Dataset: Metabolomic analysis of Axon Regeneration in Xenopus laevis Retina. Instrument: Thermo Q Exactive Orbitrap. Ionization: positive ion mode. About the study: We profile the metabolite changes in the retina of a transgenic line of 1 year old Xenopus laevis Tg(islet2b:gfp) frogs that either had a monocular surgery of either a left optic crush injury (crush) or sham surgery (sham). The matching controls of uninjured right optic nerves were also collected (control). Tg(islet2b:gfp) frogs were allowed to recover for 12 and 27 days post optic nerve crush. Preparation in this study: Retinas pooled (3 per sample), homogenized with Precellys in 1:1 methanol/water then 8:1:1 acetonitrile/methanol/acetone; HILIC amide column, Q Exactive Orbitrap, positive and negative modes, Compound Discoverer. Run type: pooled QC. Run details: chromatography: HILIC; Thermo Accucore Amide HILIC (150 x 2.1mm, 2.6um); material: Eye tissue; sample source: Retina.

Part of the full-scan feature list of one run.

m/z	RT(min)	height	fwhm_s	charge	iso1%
104.107	0.06	1.6e8	5	-	-
284.331	0.06	7.1e7	4	-	-
304.300	0.06	7.5e6	4	1	23
332.331	0.06	7.4e6	4	1	24
256.300	0.06	6.5e6	4	1	18
88.113	0.06	6.1e6	4	1	6
298.310	0.06	4.7e6	4	1	21
113.108	0.06	3.9e6	4	1	6
282.315	0.06	2.7e6	4	1	18
279.093	0.06	2.6e6	4	1	17
167.154	0.06	2.5e6	4	1	9
300.326	0.06	2.2e6	4	1	19
87.100	0.06	1.5e6	4	-	-
360.362	0.06	1.5e6	4	1	24
102.128	0.06	1.4e6	4	1	4
103.095	0.06	1.4e6	4	-	-
286.338	0.06	1.4e6	4	1	4
263.089	0.06	1.3e6	4	1	20
74.097	0.17	2.8e6	5	-	-
104.107	0.19	7.2e6	4	-	-
284.330	0.20	2.3e7	7	-	-
304.299	0.20	2.9e6	7	-	-
256.299	0.20	2.0e6	7	-	-
74.097	0.22	6.4e6	4	-	-
285.334	0.24	3.0e7	4	1	10
332.330	0.24	1.9e7	4	1	22
102.092	0.24	1.5e7	3	1	5
105.042	0.24	9.8e6	4	1	5
352.181	0.24	9.1e6	4	1	23
298.310	0.24	8.3e6	4	1	21
279.093	0.24	8.1e6	4	1	20
83.061	0.24	6.2e6	4	1	5
146.117	0.24	5.2e6	4	1	10
88.112	0.24	5.1e6	3	1	6
105.111	0.24	4.8e6	3	1	2
344.227	0.24	4.4e6	4	1	14
576.409	0.24	3.9e6	4	1	26
532.383	0.24	3.9e6	4	1	29
324.150	0.24	3.8e6	4	1	20
113.107	0.24	3.7e6	4	1	8
360.361	0.24	3.7e6	4	1	24
305.302	0.24	3.6e6	4	1	11
388.253	0.24	3.6e6	4	1	16
300.325	0.24	3.5e6	4	1	18
263.088	0.24	3.5e6	4	1	22
566.344	0.24	3.5e6	4	1	32
353.144	0.24	3.4e6	4	1	32
610.370	0.24	3.4e6	4	1	29
300.201	0.24	3.4e6	4	1	15
233.201	0.24	3.3e6	4	1	16
139.123	0.24	3.2e6	4	1	9
620.435	0.24	3.0e6	4	1	38
318.291	0.24	3.0e6	4	1	19
167.154	0.24	2.9e6	4	1	8
75.100	0.24	2.9e6	4	-	-
488.357	0.24	2.8e6	4	1	34
282.315	0.24	2.8e6	4	1	15
522.318	0.24	2.5e6	4	1	26
432.279	0.24	2.5e6	4	1	20
284.206	0.24	2.5e6	4	1	11
125.107	0.24	2.4e6	4	1	9
305.156	0.24	2.4e6	4	1	13
654.396	0.24	2.4e6	4	1	37
328.232	0.24	2.3e6	4	1	17
79.990	0.24	2.2e6	4	-	-
196.206	0.24	2.2e6	4	1	13
273.166	0.24	2.1e6	4	1	12
102.128	0.24	2.1e6	4	-	-
257.303	0.24	2.0e6	4	1	6
256.175	0.24	2.0e6	4	1	14
349.182	0.24	1.7e6	4	1	13
698.422	0.24	1.7e6	4	1	36
261.130	0.24	1.7e6	4	1	11
476.305	0.24	1.6e6	4	1	22
217.104	0.24	1.6e6	4	1	7
182.190	0.24	1.6e6	4	1	14
664.461	0.24	1.5e6	4	1	38
444.331	0.24	1.5e6	4	1	26
118.123	0.24	1.4e6	4	-	-
346.309	0.24	1.4e6	4	1	20
372.258	0.24	1.4e6	4	1	18
277.113	0.24	1.4e6	4	1	20
118.086	0.24	1.4e6	4	-	-
240.180	0.24	1.4e6	4	-	-
87.100	0.24	1.4e6	3	-	-
308.242	0.24	1.3e6	4	1	16
104.107	0.27	3.5e6	4	-	-
104.107	0.33	4.9e6	6	-	-
74.097	0.52	2.0e6	7	1	11
284.330	0.54	1.7e7	6	-	-
332.330	0.54	2.1e6	6	1	25
304.299	0.54	1.9e6	6	1	21
279.092	0.54	1.5e6	4	1	19
256.299	0.54	1.4e6	4	1	18
74.097	0.55	4.5e6	8	1	5
86.097	0.55	2.4e6	4	-	-
104.107	0.57	3.2e6	4	-	-
104.107	0.61	2.3e6	3	-	-
284.331	0.64	2.0e7	4	1	21
104.107	0.64	8.1e6	9	1	5
